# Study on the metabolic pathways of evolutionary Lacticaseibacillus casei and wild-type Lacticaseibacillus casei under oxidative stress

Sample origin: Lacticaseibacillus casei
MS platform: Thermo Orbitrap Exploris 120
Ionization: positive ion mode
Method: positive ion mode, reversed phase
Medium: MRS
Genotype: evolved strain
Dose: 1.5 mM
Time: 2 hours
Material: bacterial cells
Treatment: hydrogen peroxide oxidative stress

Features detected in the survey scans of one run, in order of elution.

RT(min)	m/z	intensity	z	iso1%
5.10	139.988	2.4e6	-	-
5.10	98.512	1.9e6	-	-
5.11	113.017	5.0e6	-	-
5.11	284.911	3.0e6	-	-
5.12	360.347	4.0e6	1	25
5.12	332.316	7.1e6	1	23
5.12	99.512	5.9e6	-	-
5.14	112.520	2.2e6	-	-
5.14	304.300	8.4e6	1	24
5.15	100.510	2.1e6	-	-
5.15	83.060	2.6e6	-	-
5.16	312.253	2.7e6	-	-
5.17	314.305	4.2e6	1	22
5.18	112.520	2.5e6	-	-
5.19	376.259	1.2e7	1	22
5.19	421.317	8.2e6	1	24
5.19	398.241	6.1e6	1	21
5.19	83.060	2.8e6	-	-
5.20	91.505	6.3e6	-	-
5.22	100.510	2.1e6	-	-
5.23	215.157	2.8e6	1	14
5.23	460.269	1.4e7	1	29
5.23	88.076	4.4e6	-	-
5.23	846.442	3.8e6	1	55
5.23	132.531	3.3e6	-	-
5.23	112.520	2.3e6	-	-
5.23	256.582	2.0e6	2	37
5.24	437.193	1.1e7	1	26
5.24	83.060	3.1e6	-	-
5.24	453.167	2.2e6	-	-
5.25	297.242	9.0e6	1	20
5.25	330.337	3.9e6	1	23
5.25	315.253	2.6e6	1	19
5.25	279.232	1.2e7	1	20
5.25	337.235	1.9e6	1	20
5.26	346.331	5.0e6	1	23
5.27	112.520	2.3e6	-	-
5.30	90.507	1.5e7	-	-
5.32	90.055	2.1e6	-	-
5.34	83.060	3.1e6	-	-
5.34	846.442	2.5e6	1	48
5.35	437.193	1.1e7	1	30
5.35	330.300	2.1e6	1	24
5.35	100.510	2.0e6	-	-
5.36	90.507	1.4e7	-	-
5.36	241.173	2.1e6	1	13
5.43	90.507	1.4e7	-	-
5.43	177.127	2.5e6	1	15
5.44	357.279	3.4e6	1	28
5.44	170.096	5.7e6	1	13
5.45	83.060	2.7e6	-	-
5.50	299.258	7.9e6	1	19
5.50	228.124	2.3e6	2	24
5.50	281.247	4.9e6	1	17
5.51	440.410	1.1e7	1	30
5.56	384.347	2.1e6	1	25
5.57	306.243	6.3e6	1	22
5.57	369.182	2.0e6	1	25
5.59	253.180	1.1e7	1	17
5.61	90.507	1.2e7	-	-
5.68	912.625	2.0e6	1	54
5.70	90.507	1.1e7	-	-
5.72	267.172	6.6e6	1	14
5.73	533.384	2.5e6	2	63
5.75	868.599	2.2e6	1	50
5.76	124.087	4.9e6	-	-
5.76	539.355	3.2e6	1	30
5.76	829.528	2.0e6	1	61
5.77	279.232	1.0e7	1	18
5.77	451.303	8.0e6	1	28
5.77	407.277	7.0e6	1	24
5.77	446.347	6.9e6	1	28
5.77	402.321	3.6e6	1	24
5.77	474.379	3.1e6	1	29
5.77	534.401	2.8e6	1	35
5.77	430.353	2.1e6	-	-
5.77	490.374	5.8e6	1	30
5.77	495.329	5.3e6	1	31
5.77	518.405	2.4e6	1	26
5.78	517.313	1.9e6	1	35
5.78	277.216	1.9e6	1	16
5.79	824.573	2.3e6	1	48
5.79	511.371	2.2e6	2	66
5.80	235.169	8.9e6	1	18
5.80	784.578	1.9e6	1	44
5.81	249.185	4.0e6	1	20
5.81	295.227	2.8e6	1	23
5.83	312.253	2.8e6	1	17
5.85	473.399	2.4e6	1	37
5.85	572.437	1.9e6	1	26
5.86	568.457	4.0e6	1	39
5.87	528.411	2.9e6	1	27
5.88	484.384	3.5e6	1	25
5.89	916.657	2.9e6	1	51
5.89	440.358	2.9e6	1	23
5.89	445.313	2.1e6	1	25
5.90	101.071	7.5e6	-	-
5.90	396.332	2.6e6	1	19
5.90	284.295	2.5e6	1	21
5.90	401.287	2.3e6	1	24
